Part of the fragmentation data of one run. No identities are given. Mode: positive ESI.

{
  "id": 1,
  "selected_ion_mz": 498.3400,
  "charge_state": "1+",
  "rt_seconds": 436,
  "peak_mz": [104.1068,106.8831,122.9418,125.0704,169.1296,184.0730,185.0766,186.0773,210.7551,315.1845,336.0540,348.1159,477.1580,480.3368,498.3441],
  "intensity": [23,11,12,11,11,1000,410,283,11,11,11,12,10,28,25]
}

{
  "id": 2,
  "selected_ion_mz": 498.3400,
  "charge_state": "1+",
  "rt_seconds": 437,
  "peak_mz": [104.1048,125.0215,184.0797,185.0584,186.0599,439.2702,478.3300,479.3706,480.3457],
  "intensity": [14,10,854,382,220,12,49,514,1000]
}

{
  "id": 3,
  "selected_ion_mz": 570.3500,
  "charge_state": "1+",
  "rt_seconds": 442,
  "peak_mz": [184.0687,257.3171,301.2791,371.2812,493.4546,495.4836,509.4661,510.3246,511.4053,534.4496,535.4228,552.4145,553.4638,561.9757],
  "intensity": [164,13,16,50,10,15,24,125,51,13,41,1000,699,15]
}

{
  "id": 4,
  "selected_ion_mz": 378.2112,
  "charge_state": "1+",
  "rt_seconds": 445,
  "peak_mz": [85.1022,97.0323,99.0018,101.0508,109.1172,111.0666,113.0891,123.0148,141.0945,157.0722,231.0017,248.1399,318.0769,320.1322,342.9457,359.3358,360.2478,361.1942],
  "intensity": [136,306,521,227,133,265,381,303,254,306,159,367,268,162,336,212,1000,732]
}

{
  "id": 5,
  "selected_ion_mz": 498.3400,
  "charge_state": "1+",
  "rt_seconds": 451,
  "peak_mz": [104.1067,105.1099,106.1105,124.9994,184.0731,185.0768,186.0775,258.1101,314.2768,315.2790,479.3316,480.3343,498.3455],
  "intensity": [396,122,11,12,1000,357,206,11,20,16,46,69,181]
}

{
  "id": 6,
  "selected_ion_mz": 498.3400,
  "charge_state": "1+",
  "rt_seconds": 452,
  "peak_mz": [104.1424,105.1018,184.0694,185.0662,186.0726,479.3185,480.2523],
  "intensity": [60,24,228,72,10,1000,217]
}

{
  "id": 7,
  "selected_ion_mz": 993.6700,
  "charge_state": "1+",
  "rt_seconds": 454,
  "peak_mz": [104.1067,105.1099,124.9997,184.0731,185.0768,186.0775,258.1098,313.2736,314.2769,478.3289,479.3319,480.3346,496.3397,497.3428,498.3449,499.3469],
  "intensity": [612,117,25,1000,194,72,28,17,15,72,113,71,400,609,404,18]
}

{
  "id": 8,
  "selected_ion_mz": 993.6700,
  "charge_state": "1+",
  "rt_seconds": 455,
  "peak_mz": [478.3566,479.3725,480.3337,496.4391,497.3745,498.3185,498.9409,510.3691,511.4078,512.3776,599.5044,600.4895,601.4430,934.6960,975.8053],
  "intensity": [117,157,76,745,1000,458,14,51,75,37,260,426,263,16,13]
}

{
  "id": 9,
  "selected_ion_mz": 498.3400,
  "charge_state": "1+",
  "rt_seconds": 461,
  "peak_mz": [104.1067,105.1099,106.1102,124.9998,184.0730,185.0768,186.0774,260.1121,314.2755,315.2777,479.3317,480.3340,498.3452],
  "intensity": [443,141,15,23,1000,406,289,12,14,21,14,85,151]
}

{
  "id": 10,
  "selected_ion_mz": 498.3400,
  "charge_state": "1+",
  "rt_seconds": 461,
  "peak_mz": [104.1152,184.0993,185.0935,186.0974,478.4755,479.4346,480.3826,481.0276],
  "intensity": [97,292,117,53,57,657,1000,26]
}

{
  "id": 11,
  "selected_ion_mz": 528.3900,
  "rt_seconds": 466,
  "peak_mz": [104.1067,184.0730,258.1098,345.3266,510.3819,528.3924],
  "intensity": [396,1000,23,21,108,379]
}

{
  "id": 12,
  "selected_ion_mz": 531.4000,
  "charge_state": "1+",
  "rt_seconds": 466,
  "peak_mz": [104.1067,105.1099,106.1104,124.9997,184.0731,185.0768,186.0775,258.1094,347.3368,348.3391,512.3915,513.3948,531.4045],
  "intensity": [436,131,13,14,1000,345,231,14,12,21,34,108,195]
}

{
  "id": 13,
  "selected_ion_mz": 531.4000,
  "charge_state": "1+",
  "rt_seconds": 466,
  "peak_mz": [125.0417,184.0531,185.0887,186.0687,511.5129,512.4230,513.4070,531.3986],
  "intensity": [10,337,123,65,58,1000,970,102]
}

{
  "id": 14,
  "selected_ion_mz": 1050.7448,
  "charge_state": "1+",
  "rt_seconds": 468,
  "peak_mz": [104.1067,105.1099,124.9997,184.0731,185.0767,258.1097,339.2885,346.3330,504.3444,505.3480,511.3879,512.3911,522.3550,523.3580,529.3983,530.4016],
  "intensity": [573,14,23,1000,25,32,17,13,94,12,92,12,478,67,477,62]
}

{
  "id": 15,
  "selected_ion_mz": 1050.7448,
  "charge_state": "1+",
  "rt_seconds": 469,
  "peak_mz": [504.4006,511.4569,522.4230,523.3782,529.4251,530.0840,536.4337,543.4822,625.5313,626.5552,631.6685,632.5905,991.9133,1032.7883],
  "intensity": [136,151,944,28,1000,23,62,69,383,11,19,399,26,18]
}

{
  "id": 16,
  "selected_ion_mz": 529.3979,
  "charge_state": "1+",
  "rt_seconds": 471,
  "peak_mz": [184.0933,185.0802,511.4517,512.4378],
  "intensity": [304,52,403,1000]
}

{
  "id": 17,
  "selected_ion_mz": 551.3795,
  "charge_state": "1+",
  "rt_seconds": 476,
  "peak_mz": [307.2512,363.3067,365.1792,379.2781,421.3376,437.2644,463.2932,489.4594,491.3146,492.3651,493.2769,495.3633,505.4451,515.4605,532.4590,533.4453,534.3851,542.6330],
  "intensity": [21,16,17,18,41,19,27,16,87,1000,39,19,19,40,31,210,18,27]
}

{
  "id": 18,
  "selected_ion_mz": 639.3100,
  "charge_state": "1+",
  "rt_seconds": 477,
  "peak_mz": [337.0230,338.0267,339.0284,393.0859,394.0891,395.0914,470.1189,471.1225,525.1781,526.1828,527.1855,581.2461,582.2451,583.2481,639.3107],
  "intensity": [26,26,23,49,80,64,23,27,29,146,308,17,257,1000,153]
}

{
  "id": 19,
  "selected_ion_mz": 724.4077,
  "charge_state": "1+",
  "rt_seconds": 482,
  "peak_mz": [397.0882,454.3054,579.3428,594.4494,622.5691,636.4759,663.6406,664.3653,665.2972,666.4473,671.5220,689.5688,690.6856,694.0298,705.5650,706.5031,707.6124,716.2142],
  "intensity": [138,134,135,224,138,187,312,284,176,261,175,210,134,165,178,1000,658,270]
}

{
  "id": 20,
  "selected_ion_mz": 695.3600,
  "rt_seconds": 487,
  "peak_mz": [184.0975,323.1552,369.2097,407.1719,451.1644,477.3191,493.2227,505.2289,565.3597,581.1663,595.4069,607.3114,635.3593,637.3492,659.3535,677.4047,678.5453,686.6298],
  "intensity": [209,161,160,151,133,150,226,151,493,179,128,264,443,243,137,1000,480,150]
}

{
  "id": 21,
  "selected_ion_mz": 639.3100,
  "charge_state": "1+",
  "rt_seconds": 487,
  "peak_mz": [148.1199,337.0227,338.0257,339.0279,393.0860,394.0888,395.0908,470.1169,471.1240,525.1775,526.1832,527.1854,581.2506,582.2448,583.2480,639.3105],
  "intensity": [10,40,46,28,53,98,80,26,30,20,152,342,11,219,1000,123]
}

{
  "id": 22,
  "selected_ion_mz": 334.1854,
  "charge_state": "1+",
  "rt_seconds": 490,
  "peak_mz": [97.0723,99.1345,101.0419,109.0726,111.0683,113.0581,115.1264,149.0618,157.1498,167.0971,169.1620,171.0365,215.0915,271.1176,273.9499,299.2468,316.1724,317.2036],
  "intensity": [276,134,235,144,143,180,171,205,192,128,178,229,151,132,116,177,624,1000]
}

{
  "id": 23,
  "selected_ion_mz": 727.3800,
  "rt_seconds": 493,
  "peak_mz": [94.9523,113.8437,287.7920,356.8870,369.1813,395.4645,516.3452,547.5925,549.8857,560.6992,613.2688,653.4373,655.7838,660.0988,665.8308,669.0386,669.3301,727.3841],
  "intensity": [16,15,13,14,89,15,14,17,17,15,314,14,16,16,14,21,1000,353]
}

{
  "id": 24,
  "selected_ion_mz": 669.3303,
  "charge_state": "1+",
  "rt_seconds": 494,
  "peak_mz": [175.0154,181.0259,189.0309,227.0466,241.0623,245.0935,283.1093,297.1248,313.1197,327.1354,339.1719,353.1875,369.1820,383.1978,501.1432,557.2062,613.2688,669.3310],
  "intensity": [16,207,38,35,16,82,126,19,323,16,26,27,1000,33,43,541,803,332]
}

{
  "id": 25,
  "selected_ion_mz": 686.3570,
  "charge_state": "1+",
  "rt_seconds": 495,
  "peak_mz": [386.2347,401.2388,431.1659,556.2917,626.4536,651.5042,668.2357,669.3946],
  "intensity": [25,19,11,15,15,34,59,1000]
}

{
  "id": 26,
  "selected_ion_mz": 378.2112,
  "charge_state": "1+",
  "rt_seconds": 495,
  "peak_mz": [97.1189,99.0189,101.0530,113.1104,115.1177,123.0561,141.0939,157.0865,195.0552,248.2365,290.3276,318.3287,319.2122,320.2912,343.2500,359.2813,360.2542,361.1436],
  "intensity": [82,146,59,83,109,66,64,111,58,84,50,73,1000,51,51,45,266,211]
}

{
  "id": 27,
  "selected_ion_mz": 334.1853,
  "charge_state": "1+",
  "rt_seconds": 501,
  "peak_mz": [97.0950,99.0842,101.1411,113.1547,115.1108,141.1844,149.1514,157.1287,167.0903,169.1489,171.0454,204.2011,215.2092,274.2236,290.3308,299.2102,316.2006,317.1570],
  "intensity": [322,218,329,262,320,103,177,176,163,355,252,125,150,184,123,247,795,1000]
}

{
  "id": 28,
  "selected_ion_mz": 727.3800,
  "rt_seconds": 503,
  "peak_mz": [123.0410,129.9734,181.0832,195.0998,211.0763,225.9189,237.1088,307.1483,311.1446,325.2106,366.7669,369.1847,389.2268,592.3497,613.2683,655.3845,669.3298,727.3787],
  "intensity": [100,44,74,60,38,38,64,37,48,58,39,120,38,40,323,55,1000,451]
}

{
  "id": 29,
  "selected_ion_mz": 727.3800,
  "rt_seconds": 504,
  "peak_mz": [253.2043,365.1604,383.2397,425.3307,439.1855,483.3973,497.3803,539.2911,597.3586,629.3726,639.1798,666.8347,667.5067,669.4165,683.4136,695.4618,709.4061,710.5473],
  "intensity": [20,20,19,30,20,22,24,23,69,33,28,21,51,1000,24,22,103,25]
}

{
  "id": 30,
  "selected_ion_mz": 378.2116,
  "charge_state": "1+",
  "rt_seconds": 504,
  "peak_mz": [97.0838,99.0526,101.1308,111.1274,113.0863,115.0572,123.0759,141.1756,151.1429,157.0150,248.1202,318.0638,319.2333,320.1693,337.1743,343.2467,360.3420,361.1638],
  "intensity": [76,65,33,34,36,45,38,38,18,49,57,45,1000,43,19,37,176,94]
}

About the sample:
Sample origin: Homo sapiens
Instrument: LTQ Velos ETD
Material: blood plasma
Method: LC-MS/MS lipidomics, positive mode
Project: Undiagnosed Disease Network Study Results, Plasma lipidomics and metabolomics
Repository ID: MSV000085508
